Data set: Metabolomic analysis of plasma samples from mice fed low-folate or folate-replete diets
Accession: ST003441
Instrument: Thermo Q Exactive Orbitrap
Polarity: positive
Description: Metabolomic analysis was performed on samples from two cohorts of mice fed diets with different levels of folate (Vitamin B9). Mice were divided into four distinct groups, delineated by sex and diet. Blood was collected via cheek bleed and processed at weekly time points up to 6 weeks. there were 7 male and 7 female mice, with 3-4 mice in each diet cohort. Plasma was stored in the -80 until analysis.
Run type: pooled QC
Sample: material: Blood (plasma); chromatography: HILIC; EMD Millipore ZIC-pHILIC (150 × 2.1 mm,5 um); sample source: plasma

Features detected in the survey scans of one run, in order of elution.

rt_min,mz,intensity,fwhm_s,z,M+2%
14.43,769.103,9.5e4,16,-,-
14.53,659.376,1.2e5,9,-,-
14.60,853.494,1.1e5,11,-,-
14.62,189.135,7.0e5,20,1,-
14.62,803.647,8.0e4,17,-,-
14.64,142.948,1.1e5,152,-,-
14.64,164.067,9.3e4,197,-,-
14.68,853.557,8.8e4,23,-,-
14.70,868.889,7.9e4,13,-,-
14.72,910.328,8.5e4,20,-,-
14.76,845.048,7.8e4,11,-,-
14.78,616.175,2.5e5,129,1,-
14.78,853.368,1.2e5,10,-,-
14.78,391.960,1.2e5,153,-,-
14.80,674.231,1.4e5,80,-,-
14.86,853.492,1.1e5,13,-,-
14.92,673.229,4.1e5,114,-,-
15.02,138.055,2.4e5,131,-,-
15.08,839.240,8.3e4,15,-,-
15.10,839.442,9.4e4,24,-,-
15.27,220.925,8.6e4,174,-,-
15.31,290.087,1.5e5,99,-,-
15.35,121.028,8.4e4,165,-,-
15.65,212.081,8.3e4,80,-,-
15.71,133.097,8.9e4,142,-,-
15.75,262.888,5.0e5,17,-,-
15.77,257.933,7.5e5,18,-,-
15.77,284.870,2.6e5,18,-,-
15.81,306.852,9.1e4,19,-,-
15.85,337.899,2.3e5,16,-,-
15.88,212.103,2.2e5,63,-,-
15.88,165.088,1.5e5,140,-,-
15.90,342.854,9.0e4,13,-,-
15.92,313.175,1.3e5,220,-,-
15.92,233.967,8.1e4,163,-,-
15.94,212.081,1.0e5,16,-,-
15.94,226.180,7.8e4,210,-,-
15.96,261.121,1.3e5,143,-,-
15.98,212.013,1.1e5,81,-,-
15.98,149.060,8.6e4,219,-,-
